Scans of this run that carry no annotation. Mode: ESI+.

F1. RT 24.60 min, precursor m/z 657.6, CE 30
65.4 65.4
68.1 67.9
68.2 63.6
68.2 63.5
72.7 65.4
74.1 70.2
77.4 64.7
225.0 100.0
272.8 74.0
296.7 64.1

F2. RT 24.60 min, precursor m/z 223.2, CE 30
63.5 98.7
66.0 91.3
68.8 91.6
71.7 100.0
89.2 86.8
93.6 91.9
144.8 85.1
151.9 91.1
161.2 84.5
181.5 84.5

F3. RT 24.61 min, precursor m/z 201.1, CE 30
55.6 81.0
59.1 85.3
60.2 81.9
62.9 84.2
68.2 89.4
110.1 100.0
128.3 80.3
133.8 83.2
159.0 93.1
188.6 86.7

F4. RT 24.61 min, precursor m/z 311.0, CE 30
62.8 55.0
65.3 57.6
65.3 76.0
77.2 63.2
88.4 64.9
207.2 60.6
217.0 76.5
225.3 100.0
232.8 51.1
301.5 61.5

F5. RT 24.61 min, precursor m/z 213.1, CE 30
54.3 90.0
55.4 85.8
58.7 90.8
63.4 100.0
63.4 98.3
66.0 99.6
97.9 91.7
161.1 94.1
165.0 92.6
184.3 86.5

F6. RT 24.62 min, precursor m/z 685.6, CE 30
60.0 30.8
63.0 39.2
65.6 33.7
68.3 32.7
96.6 35.7
115.6 34.1
222.4 100.0
301.5 42.3
411.2 34.3
486.0 33.1

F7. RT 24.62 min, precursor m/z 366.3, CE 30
68.1 24.5
68.2 27.9
74.2 24.0
77.4 24.5
112.2 23.7
150.5 23.5
160.9 23.7
222.6 100.0
301.5 31.4
346.6 23.1

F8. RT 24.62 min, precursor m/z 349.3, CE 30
57.1 41.3
85.7 42.8
92.8 44.8
119.7 44.3
124.3 54.4
155.4 43.9
162.9 41.7
180.4 43.0
225.1 100.0
237.5 41.3

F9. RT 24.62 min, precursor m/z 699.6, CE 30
58.7 73.1
71.5 74.6
103.0 76.9
145.2 76.1
301.5 100.0
301.5 84.2
341.0 74.7
360.0 78.4
435.2 76.0
601.8 81.6

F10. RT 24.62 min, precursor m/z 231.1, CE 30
55.8 87.6
63.3 97.7
68.2 94.0
68.3 90.4
68.4 85.3
68.4 100.0
74.3 87.7
77.5 88.9
92.4 88.0
112.2 85.2

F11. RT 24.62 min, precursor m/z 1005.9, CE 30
71.0 59.7
133.5 56.3
137.1 57.1
142.2 59.4
224.2 100.0
224.2 90.3
453.6 60.8
566.3 64.6
743.6 67.6
744.7 67.3

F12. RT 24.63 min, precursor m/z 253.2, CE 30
56.4 51.1
62.8 51.5
62.9 64.6
62.9 51.9
65.4 66.0
71.0 58.5
74.0 59.8
225.4 100.0
225.4 55.1
227.3 56.7

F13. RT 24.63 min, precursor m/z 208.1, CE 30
59.7 85.0
62.8 83.7
62.9 89.2
68.1 93.5
68.1 100.0
77.2 82.5
77.3 96.4
81.7 89.0
116.3 85.2
155.1 91.9

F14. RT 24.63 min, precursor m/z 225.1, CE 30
77.9 44.8
94.2 53.8
107.9 38.9
120.7 45.6
151.8 40.9
179.7 39.6
198.1 53.4
224.9 100.0

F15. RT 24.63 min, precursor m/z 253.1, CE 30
65.4 57.0
65.5 56.9
90.9 57.9
119.2 56.1
197.3 57.1
212.4 61.0
222.3 57.2
223.8 100.0
223.8 96.0
231.1 53.9

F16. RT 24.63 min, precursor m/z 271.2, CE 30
65.4 32.6
65.5 33.0
68.2 44.5
84.8 38.2
103.6 35.6
121.5 32.9
133.0 33.8
174.6 35.2
222.7 100.0
222.7 46.1

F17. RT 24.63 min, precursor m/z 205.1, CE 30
57.8 80.7
65.2 76.9
65.2 78.0
70.8 88.8
70.9 100.0
80.6 100.0
95.5 80.9
100.6 77.6
137.3 81.7
155.9 86.2

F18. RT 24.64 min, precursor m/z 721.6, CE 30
63.5 38.8
80.2 50.6
106.5 41.0
125.1 39.4
166.8 42.9
204.2 38.9
211.2 43.8
298.2 45.0
301.5 100.0
549.5 41.7

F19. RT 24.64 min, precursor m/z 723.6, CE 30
57.2 25.5
65.6 23.4
74.2 22.1
74.3 27.7
74.3 25.6
74.3 22.0
176.8 24.8
221.9 100.0
358.9 22.8
692.4 23.3

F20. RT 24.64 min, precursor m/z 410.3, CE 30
62.9 48.1
65.5 50.1
71.0 44.2
71.1 53.2
77.3 47.0
102.4 44.9
111.0 48.1
174.6 44.8
185.9 46.1
225.3 100.0

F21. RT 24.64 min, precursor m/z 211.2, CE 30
56.9 93.8
60.1 86.0
67.6 92.7
68.3 97.0
68.3 96.9
77.4 85.8
79.7 85.4
84.5 95.0
119.7 100.0
147.1 84.5

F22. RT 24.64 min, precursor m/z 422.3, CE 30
65.3 31.2
68.2 36.8
88.3 37.8
102.9 32.4
214.9 32.8
223.6 100.0
244.5 33.4
301.5 41.7
309.6 32.0
326.2 33.0

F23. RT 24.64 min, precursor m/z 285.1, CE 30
61.1 30.1
63.5 40.5
68.8 31.6
68.8 29.3
68.8 32.5
74.2 29.1
98.5 30.9
102.1 33.0
119.7 30.5
223.6 100.0

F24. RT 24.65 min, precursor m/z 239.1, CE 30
65.6 72.2
65.8 70.6
68.3 71.4
98.9 69.8
108.0 77.8
116.2 75.4
146.2 79.7
170.9 100.0
193.4 69.5
197.0 84.8

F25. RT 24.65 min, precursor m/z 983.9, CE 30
68.3 33.6
71.1 38.1
71.2 34.1
77.4 37.0
170.5 33.2
224.2 35.2
301.5 100.0
503.3 32.8
538.6 33.1
790.7 34.8

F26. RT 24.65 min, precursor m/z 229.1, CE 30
74.8 53.0
91.1 59.9
107.0 52.1
119.2 51.3
156.7 49.8
165.3 58.4
172.6 50.9
224.3 100.0
224.3 74.9
229.3 51.3

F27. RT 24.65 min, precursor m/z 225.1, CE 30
65.6 36.4
65.7 35.6
68.3 54.8
71.0 42.7
71.1 43.2
73.8 42.0
101.8 39.7
111.1 36.8
222.7 100.0
222.7 68.3

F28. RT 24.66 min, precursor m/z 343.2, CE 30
71.1 37.0
75.6 35.3
97.8 46.1
102.0 37.2
104.7 37.8
134.9 35.0
159.2 34.6
223.2 68.8
223.3 100.0
228.5 39.1

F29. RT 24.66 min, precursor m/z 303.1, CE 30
62.8 38.9
68.2 41.1
82.0 42.9
150.3 40.4
176.0 39.3
219.3 39.4
222.6 100.0
222.6 89.0
282.7 43.0
301.5 65.5

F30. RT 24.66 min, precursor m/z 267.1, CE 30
60.2 85.7
68.9 91.9
71.1 98.8
74.1 96.2
74.4 85.2
81.6 85.0
107.7 89.8
125.1 86.9
152.5 100.0
238.1 93.1

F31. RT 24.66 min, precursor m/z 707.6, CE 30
62.0 20.6
63.0 21.3
65.5 20.1
65.5 21.7
65.5 19.6
68.3 24.0
71.1 24.9
71.2 20.5
222.1 100.0
301.5 32.7

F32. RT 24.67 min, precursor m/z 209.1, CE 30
51.1 79.4
63.0 100.0
67.3 79.8
71.1 80.5
71.2 76.8
71.7 77.1
77.4 87.4
92.9 85.6
133.7 96.4
139.9 82.0

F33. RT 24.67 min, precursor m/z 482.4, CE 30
63.5 20.4
66.0 22.3
66.1 20.5
66.1 20.2
68.9 21.9
221.3 35.0
221.3 100.0
227.3 20.8
262.2 20.9
301.5 23.7

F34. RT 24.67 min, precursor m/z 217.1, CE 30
63.0 96.8
66.7 87.5
68.2 88.2
69.4 100.0
71.0 88.5
88.5 92.8
95.3 88.7
107.2 89.4
111.8 91.9
116.3 85.4

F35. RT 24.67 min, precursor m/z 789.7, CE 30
60.6 39.1
65.5 48.0
71.1 36.5
80.7 35.8
254.2 36.6
285.0 43.0
299.0 41.0
301.5 100.0
301.5 67.0
687.6 40.0

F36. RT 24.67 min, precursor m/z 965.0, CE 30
68.0 31.1
68.6 34.0
98.1 27.4
114.2 25.2
139.3 25.8
182.0 26.3
193.3 26.5
205.0 26.6
262.8 28.5
301.5 100.0

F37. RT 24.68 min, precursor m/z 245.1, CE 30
51.5 33.2
60.7 41.4
75.8 36.0
85.8 37.7
112.6 41.2
116.3 34.7
198.5 43.5
203.4 37.8
224.5 100.0
226.8 42.5

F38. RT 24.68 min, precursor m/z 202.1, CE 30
57.9 86.0
62.7 92.9
67.9 85.7
70.1 88.4
73.7 100.0
84.2 94.5
88.2 94.6
94.1 87.7
102.9 92.8
159.0 84.3

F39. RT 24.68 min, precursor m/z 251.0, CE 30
56.4 54.4
63.2 52.4
64.9 53.7
65.9 72.5
68.6 57.7
71.4 62.1
74.5 63.7
98.0 59.7
224.2 77.7
224.3 100.0

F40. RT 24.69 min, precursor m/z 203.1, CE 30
65.4 82.2
68.1 69.6
68.1 74.5
68.1 70.6
77.4 71.7
78.3 71.3
102.1 100.0
118.5 71.4
150.6 92.2
175.9 81.2

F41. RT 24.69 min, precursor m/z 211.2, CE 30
62.9 89.5
63.0 91.6
65.4 87.8
68.0 89.1
77.4 93.0
84.5 95.1
92.7 91.0
93.7 100.0
93.8 97.3
194.6 88.2

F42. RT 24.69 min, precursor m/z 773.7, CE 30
60.2 29.1
65.5 29.2
117.9 31.8
136.6 29.1
188.3 30.9
214.9 33.3
221.5 84.2
221.5 100.0
289.9 33.4
301.5 44.1

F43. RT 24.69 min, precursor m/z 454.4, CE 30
66.1 25.6
98.1 23.7
101.6 26.5
188.7 23.8
221.5 100.0
221.5 36.1
269.1 25.0
301.5 26.0
363.1 25.7
424.9 27.1

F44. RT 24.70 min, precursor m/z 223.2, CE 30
60.4 87.6
62.8 91.5
62.9 87.4
62.9 85.0
65.4 88.2
68.1 100.0
70.9 95.7
79.0 91.1
84.4 88.3
107.9 86.7

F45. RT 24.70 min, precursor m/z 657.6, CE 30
66.0 44.6
111.5 49.5
116.9 45.5
132.8 47.7
171.3 44.5
301.5 100.0
301.5 62.3
310.3 44.4
539.2 45.6
555.7 48.5

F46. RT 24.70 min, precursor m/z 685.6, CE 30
60.9 54.1
71.1 54.1
72.7 56.9
123.7 55.3
165.6 59.1
196.0 58.8
225.6 89.6
225.7 100.0
272.9 53.7
662.3 57.8

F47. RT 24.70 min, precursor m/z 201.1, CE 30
63.0 75.6
63.0 74.1
65.4 75.0
68.2 74.5
68.3 93.0
68.3 76.8
72.0 93.6
74.2 100.0
115.4 72.2
190.4 70.7

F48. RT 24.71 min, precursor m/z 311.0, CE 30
54.7 85.5
65.3 88.0
76.8 89.1
77.2 87.8
81.4 88.6
90.2 89.0
97.3 87.2
109.6 93.8
225.3 100.0
259.6 89.7

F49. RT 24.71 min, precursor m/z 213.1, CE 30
63.4 78.0
65.9 82.3
68.8 100.0
78.0 96.4
79.0 82.3
87.9 82.3
129.0 79.6
146.2 92.3
194.5 82.8
197.7 88.9

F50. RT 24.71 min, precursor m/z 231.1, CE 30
63.0 29.7
68.2 33.4
71.0 31.5
73.4 28.8
79.2 29.0
115.7 31.9
119.5 28.6
130.6 26.5
173.7 27.0
222.4 100.0

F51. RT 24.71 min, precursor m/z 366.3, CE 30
50.9 27.9
50.9 29.9
65.4 28.0
68.2 30.2
73.8 28.3
77.3 28.9
84.6 34.4
108.1 29.2
222.6 100.0
301.5 29.7

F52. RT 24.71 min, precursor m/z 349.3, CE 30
65.4 54.8
76.5 52.1
94.4 66.4
101.7 52.0
120.9 55.2
126.2 59.4
136.6 52.6
153.4 61.5
183.2 56.9
225.1 100.0

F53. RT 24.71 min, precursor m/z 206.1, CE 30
58.0 91.7
58.2 95.1
58.3 100.0
69.3 94.6
77.3 90.1
86.6 97.8
105.7 93.8
112.8 97.0
167.1 95.7
180.5 89.7

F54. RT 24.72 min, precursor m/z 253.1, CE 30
63.1 95.4
65.5 99.1
65.6 86.7
68.3 96.5
68.3 87.9
68.4 100.0
71.1 87.0
73.8 100.0
74.3 86.1
163.5 87.7

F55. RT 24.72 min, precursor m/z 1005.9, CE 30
70.3 34.9
71.0 33.5
99.2 35.9
167.6 34.4
168.4 38.3
224.2 100.0
284.7 41.2
301.5 47.0
384.2 37.6
401.7 33.4

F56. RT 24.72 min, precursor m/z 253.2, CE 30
62.9 63.1
65.5 80.2
77.4 64.8
92.8 66.8
135.7 67.0
142.2 64.7
161.8 62.5
183.1 64.6
193.7 68.0
225.4 100.0

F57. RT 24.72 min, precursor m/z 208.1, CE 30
54.3 83.5
58.3 77.1
62.5 77.6
65.4 76.8
65.5 90.6
88.4 83.9
89.5 100.0
102.3 78.9
130.9 84.1
197.7 89.5

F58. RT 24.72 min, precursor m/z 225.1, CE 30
61.0 54.5
65.9 44.4
66.1 45.1
71.6 47.6
74.8 48.4
93.3 46.4
100.4 46.1
114.8 45.6
194.9 45.5
224.9 100.0

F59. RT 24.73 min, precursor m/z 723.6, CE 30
51.6 36.9
63.0 40.0
63.1 32.7
68.2 34.2
98.1 33.2
108.3 33.7
131.7 34.2
223.8 100.0
346.7 33.2
534.0 32.8

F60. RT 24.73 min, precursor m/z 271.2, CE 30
58.0 31.4
63.1 30.5
65.6 40.6
68.3 37.6
77.4 30.5
80.1 34.1
157.3 31.4
174.6 31.8
202.1 32.9
222.7 100.0

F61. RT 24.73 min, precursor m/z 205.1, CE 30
65.4 100.0
65.5 84.8
68.1 96.5
68.2 82.8
68.2 73.1
71.0 80.4
71.1 78.9
75.3 87.8
80.8 80.5
104.9 69.6

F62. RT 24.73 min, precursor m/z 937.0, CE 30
68.6 28.1
68.9 27.4
71.8 38.7
77.9 28.7
124.0 30.0
196.2 36.5
212.9 27.4
301.5 48.0
301.5 100.0
331.1 28.7

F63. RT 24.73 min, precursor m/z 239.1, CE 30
60.7 18.8
68.4 16.5
71.3 17.6
74.3 16.7
100.4 18.3
108.0 16.7
166.7 16.6
182.5 15.9
216.0 18.3
221.9 100.0

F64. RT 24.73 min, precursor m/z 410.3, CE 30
62.4 52.3
68.3 53.9
71.1 49.3
93.0 47.4
196.6 45.5
210.6 43.9
223.1 56.2
225.3 100.0
307.7 47.5
326.4 48.2

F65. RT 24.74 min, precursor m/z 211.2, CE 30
63.0 67.3
65.5 67.2
65.5 66.7
67.9 68.4
68.3 100.0
73.5 75.1
98.2 80.0
103.4 65.0
103.8 62.7
135.7 64.5

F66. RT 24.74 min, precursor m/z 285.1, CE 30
61.1 42.0
63.4 48.3
63.5 44.5
65.7 57.9
68.8 44.7
134.8 48.3
223.5 60.2
223.6 100.0
253.3 47.7

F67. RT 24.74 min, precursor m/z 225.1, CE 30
54.6 87.0
63.1 89.1
65.5 100.0
65.7 88.3
71.2 88.5
95.7 85.3
113.1 94.3
149.2 85.0
150.7 92.3
192.9 91.2

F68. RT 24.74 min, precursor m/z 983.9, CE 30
77.3 36.5
80.0 32.0
187.6 32.5
188.3 32.2
224.9 100.0
257.2 35.6
480.3 38.2
584.4 35.4
595.9 36.7
623.3 34.6

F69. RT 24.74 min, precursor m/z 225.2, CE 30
62.9 100.0
62.9 78.1
65.4 95.8
67.5 82.7
68.0 89.3
84.4 91.2
96.9 86.2
100.3 77.6
123.0 81.2
168.7 80.6

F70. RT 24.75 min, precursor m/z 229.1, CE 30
63.5 42.0
63.6 43.0
66.0 48.9
81.8 40.9
85.6 40.5
88.4 38.3
97.6 38.5
178.4 39.1
211.0 38.9
224.8 100.0

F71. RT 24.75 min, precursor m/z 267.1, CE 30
51.4 33.9
71.1 44.6
105.0 32.8
114.4 33.8
153.3 34.1
178.9 32.8
181.0 33.4
222.7 100.0
222.7 47.7
253.1 34.9

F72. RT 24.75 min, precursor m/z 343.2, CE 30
65.6 27.4
167.1 30.8
172.5 26.6
198.4 27.4
223.3 100.0
224.4 27.2
246.7 27.6
320.8 28.1
339.3 27.9
341.2 30.8

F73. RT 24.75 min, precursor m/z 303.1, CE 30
50.5 25.5
61.8 22.4
65.4 22.1
74.1 24.0
84.5 21.5
103.4 21.7
125.6 24.1
188.5 24.7
222.6 100.0
275.5 24.0

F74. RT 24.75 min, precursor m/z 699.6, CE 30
61.0 50.6
63.4 49.9
130.5 48.4
173.6 47.9
209.8 47.9
301.5 83.5
301.5 100.0
384.1 51.3
439.2 54.0
679.1 68.0

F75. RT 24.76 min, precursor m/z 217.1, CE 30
52.9 81.6
68.1 81.3
68.2 100.0
69.7 93.9
71.1 80.7
71.7 83.4
80.9 91.1
145.9 89.3
215.1 84.7
215.3 83.5

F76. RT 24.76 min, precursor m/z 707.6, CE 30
65.6 23.0
68.3 23.1
68.3 23.0
88.7 21.0
92.7 20.8
143.7 21.7
176.6 26.1
222.1 100.0
301.5 32.8
523.7 23.7

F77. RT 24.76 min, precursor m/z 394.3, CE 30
71.0 38.5
76.2 37.7
104.8 38.5
127.0 39.7
213.5 39.6
219.0 44.6
225.4 100.0
264.2 39.7
301.5 48.6
350.5 38.8

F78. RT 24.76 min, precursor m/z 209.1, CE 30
51.6 89.4
62.9 88.5
68.2 100.0
68.6 92.4
84.5 91.9
100.4 94.4
102.2 92.4
107.9 84.9
171.0 90.9
199.5 90.3

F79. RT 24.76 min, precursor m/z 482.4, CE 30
60.8 16.8
66.0 20.5
68.8 19.9
68.8 19.3
71.8 20.7
221.3 100.0
301.5 18.2
314.1 16.7
378.8 16.3
420.3 18.4

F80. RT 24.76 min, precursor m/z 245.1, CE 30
65.4 27.2
71.1 30.5
74.9 26.8
75.8 24.2
88.8 25.1
99.3 27.8
143.0 24.5
146.2 25.2
222.9 100.0
227.7 25.2

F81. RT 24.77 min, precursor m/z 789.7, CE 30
60.4 41.1
70.9 44.8
89.6 40.2
126.7 41.1
133.0 40.5
141.1 39.8
206.0 42.2
224.3 100.0
512.0 42.7
748.6 40.1

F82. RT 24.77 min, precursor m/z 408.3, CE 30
62.9 36.7
63.0 36.7
65.5 38.9
68.2 45.5
68.2 47.3
92.4 37.2
125.9 37.1
197.4 39.0
224.5 100.0
224.8 46.6

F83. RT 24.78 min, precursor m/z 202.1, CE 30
55.6 85.4
63.0 99.2
63.0 73.6
65.4 76.3
65.4 87.0
71.0 75.3
74.2 74.8
153.8 75.5
168.6 100.0
202.0 74.6

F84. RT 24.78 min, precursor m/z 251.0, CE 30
61.0 54.8
61.1 62.1
61.1 59.1
61.1 59.8
80.4 57.8
82.2 59.8
146.9 55.7
168.6 56.2
224.2 100.0
224.3 83.6

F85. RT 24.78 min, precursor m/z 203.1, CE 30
60.6 99.0
62.4 96.6
62.9 97.5
65.3 84.9
68.3 82.2
71.1 89.4
71.6 82.3
84.5 88.2
99.8 100.0
145.2 93.6

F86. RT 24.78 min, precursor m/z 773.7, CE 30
65.4 55.8
67.3 47.5
68.2 56.8
77.3 62.6
93.9 47.3
130.1 47.9
225.3 100.0
301.5 59.7
344.2 49.7
498.8 49.7

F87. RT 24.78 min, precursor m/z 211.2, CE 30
60.5 88.3
65.4 79.3
65.4 78.1
68.1 80.2
68.1 85.9
71.0 88.3
73.9 100.0
74.0 82.1
80.9 82.4
113.4 78.7

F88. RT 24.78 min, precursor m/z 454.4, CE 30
60.1 22.0
71.6 26.9
132.2 22.2
185.1 24.9
193.2 23.1
221.5 34.2
221.5 100.0
301.5 24.1
301.5 26.2
326.1 25.3

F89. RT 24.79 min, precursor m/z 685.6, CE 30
65.6 59.5
68.1 56.7
68.2 57.0
111.6 55.6
136.4 61.2
222.9 100.0
223.0 95.5
301.5 68.9
403.9 51.3
587.8 61.5

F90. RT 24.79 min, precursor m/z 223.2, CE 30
63.4 79.7
63.4 100.0
68.6 83.9
68.7 95.8
69.9 77.1
105.3 77.2
119.3 77.2
122.7 90.9
141.1 80.1
214.7 89.8

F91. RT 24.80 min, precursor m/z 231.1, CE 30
58.3 42.1
58.8 42.2
62.9 41.9
63.7 43.2
65.5 40.2
86.4 42.7
102.1 61.2
157.5 41.4
196.5 42.1
225.6 100.0

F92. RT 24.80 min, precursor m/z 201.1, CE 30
61.2 81.9
65.5 76.7
68.2 100.0
68.3 76.8
73.8 75.4
73.9 83.5
110.1 76.2
119.5 85.3
142.9 79.0
155.0 80.3

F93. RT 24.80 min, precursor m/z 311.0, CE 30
53.2 54.8
65.3 52.1
68.1 62.2
69.2 52.7
108.3 51.9
118.0 51.6
159.5 51.0
209.4 51.1
301.5 98.5
301.5 100.0

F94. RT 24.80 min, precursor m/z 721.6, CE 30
61.0 63.8
63.3 53.1
63.4 57.0
65.9 62.4
66.0 56.7
72.1 54.6
301.5 100.0
301.5 70.3
333.2 56.6
408.2 54.3

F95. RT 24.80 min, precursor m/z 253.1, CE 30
56.7 50.0
65.5 59.1
65.6 46.7
68.2 55.6
71.2 46.7
147.2 51.7
173.3 47.4
183.2 46.0
222.4 98.6
222.4 100.0

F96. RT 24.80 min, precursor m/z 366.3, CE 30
62.9 50.9
65.4 51.5
65.5 55.9
81.7 57.8
94.2 50.2
124.3 55.9
222.6 96.3
222.6 100.0
227.0 53.9
301.5 98.4

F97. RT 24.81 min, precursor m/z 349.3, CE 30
65.4 35.0
65.4 38.9
74.1 37.3
77.7 39.9
91.1 42.1
186.8 37.9
225.1 100.0
228.6 34.2
285.1 35.4
301.5 40.7

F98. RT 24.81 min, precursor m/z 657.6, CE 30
63.3 54.6
85.2 45.8
91.4 45.6
94.4 44.5
134.8 44.9
232.3 57.7
301.5 100.0
416.7 48.6
464.8 45.2
563.7 46.9

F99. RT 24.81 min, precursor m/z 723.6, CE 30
63.0 24.8
68.4 27.0
68.4 25.7
68.4 28.0
71.2 26.6
71.3 25.0
74.7 26.0
241.2 32.4
301.5 100.0
658.0 25.7

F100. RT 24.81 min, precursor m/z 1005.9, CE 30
73.0 45.7
88.6 45.4
224.2 86.6
224.2 100.0
355.7 46.9
538.1 47.3
597.0 46.0
696.0 49.4
811.8 56.9
980.5 50.2

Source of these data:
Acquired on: Thermo Q Exactive HF-X Orbitrap
Method: reversed phase C30, polarity switching
Run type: pooled QC
Sample: chromatography: Reversed phase; Thermo Accucore C30 (150 x 2.1 mm, 2.6 µm); material: Blood (plasma); sample source: Plasma VLDL Fraction; sec fraction: QC Pool
Title: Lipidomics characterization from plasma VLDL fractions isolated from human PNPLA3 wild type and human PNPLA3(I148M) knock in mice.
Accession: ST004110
